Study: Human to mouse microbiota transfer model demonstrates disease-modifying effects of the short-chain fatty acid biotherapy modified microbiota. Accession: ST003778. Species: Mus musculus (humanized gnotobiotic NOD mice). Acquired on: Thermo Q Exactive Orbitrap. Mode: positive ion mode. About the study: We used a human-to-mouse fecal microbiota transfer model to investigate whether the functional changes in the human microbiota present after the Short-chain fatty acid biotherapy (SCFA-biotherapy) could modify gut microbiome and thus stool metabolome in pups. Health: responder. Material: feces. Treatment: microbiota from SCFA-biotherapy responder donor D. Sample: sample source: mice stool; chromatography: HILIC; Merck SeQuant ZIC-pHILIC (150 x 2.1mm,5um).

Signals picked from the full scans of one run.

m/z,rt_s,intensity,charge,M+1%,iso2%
381.1653,761,1.2e6,-,-,-
475.3263,762,4.2e6,-,-,-
268.0929,762,4.2e6,-,-,-
173.0925,762,3.4e6,-,-,-
168.9465,762,3.0e6,-,-,-
116.1023,762,2.2e6,-,-,-
240.1346,762,1.3e6,-,-,-
217.1552,762,1.1e6,-,-,-
327.1569,763,2.5e6,-,-,-
357.1414,763,2.3e6,-,-,-
234.9183,763,1.9e6,-,-,-
230.0777,764,5.0e6,1,17,-
245.1137,764,4.1e6,-,-,-
252.0596,764,2.5e6,-,-,-
195.1134,764,1.4e6,-,-,-
294.1819,764,1.1e6,-,-,-
299.1601,764,1.1e6,-,-,-
358.1360,764,1.1e6,-,-,-
259.1657,764,1.1e6,-,-,-
245.0638,765,3.7e6,-,-,-
240.1085,765,3.7e6,-,-,-
259.0924,765,2.6e6,-,-,-
337.1625,765,2.4e6,1,24,-
176.6032,765,1.7e6,-,-,-
257.1375,765,1.5e6,-,-,-
308.1611,765,1.3e6,-,-,-
702.4970,765,1.2e6,-,-,-
159.0962,765,1.2e6,-,-,-
116.0625,766,5.5e6,-,-,-
180.0872,766,3.7e6,-,-,-
437.1275,766,1.9e6,-,-,-
172.0721,766,1.6e6,-,-,-
476.3294,766,1.5e6,-,-,-
372.1411,766,1.3e6,-,-,-
333.1776,766,1.3e6,-,-,-
205.0824,767,3.8e6,-,-,-
340.1872,767,3.4e6,-,-,-
299.1363,767,3.4e6,-,-,-
465.2101,767,1.4e6,-,-,-
256.1293,767,1.1e6,-,-,-
189.0876,768,4.9e6,-,-,-
214.1190,768,2.7e6,-,-,-
210.0979,768,2.7e6,-,-,-
432.1725,768,1.1e6,-,-,-
215.0532,768,5.0e6,-,-,-
365.1739,768,2.9e6,-,-,-
175.0604,768,2.2e6,-,-,-
349.1122,768,2.0e6,-,-,-
366.1783,768,1.5e6,-,-,-
298.1150,768,1.4e6,-,-,-
427.1869,768,1.1e6,-,-,-
133.0498,768,1.0e6,-,-,-
278.0640,769,1.2e6,-,-,-
389.1675,769,1.1e6,-,-,-
344.1941,770,2.6e6,-,-,-
230.1027,770,2.1e6,-,-,-
226.0827,770,1.8e6,-,-,-
267.0978,770,1.7e6,-,-,-
186.1130,770,1.7e6,-,-,-
258.0864,770,1.7e6,-,-,-
247.0581,770,1.2e6,-,-,-
303.1553,770,1.1e6,-,-,-
143.0819,771,2.7e6,-,-,-
210.1129,771,2.7e6,-,-,-
243.0976,771,1.7e6,-,-,-
161.1006,771,1.3e6,-,-,-
196.0594,771,1.0e6,-,-,-
391.1870,772,2.9e6,-,-,-
298.1290,772,1.6e6,-,-,-
281.6354,773,1.9e6,-,-,-
418.1974,773,1.3e6,-,-,-
184.0723,773,1.2e6,-,-,-
331.1142,773,1.1e6,-,-,-
346.1117,773,1.1e6,-,-,-
234.0777,774,5.0e6,-,-,-
256.1180,774,2.6e6,-,-,-
129.1025,774,2.5e6,-,-,-
411.2244,774,2.1e6,-,-,-
317.2189,774,1.0e6,-,-,-
332.1463,774,1.0e6,-,-,-
174.0877,775,3.5e6,-,-,-
248.1245,775,2.3e6,-,-,-
439.1874,775,1.6e6,-,-,-
175.0800,775,1.5e6,-,-,-
350.0964,776,2.2e6,-,-,-
160.1083,776,1.7e6,-,-,-
269.1133,777,3.7e6,-,-,-
246.0975,777,2.7e6,-,-,-
323.1604,777,1.0e6,-,-,-
188.1035,778,3.9e6,-,-,-
388.8880,778,1.3e6,-,-,-
162.0986,778,1.2e6,-,-,-
206.1029,778,5.2e6,-,-,-
332.1939,778,2.0e6,-,-,-
218.1393,778,1.7e6,-,-,-
182.0565,778,1.2e6,-,-,-
347.1245,779,3.0e6,-,-,-
321.1297,779,2.4e6,-,-,-
356.1575,779,1.7e6,-,-,-
403.1836,779,1.2e6,-,-,-
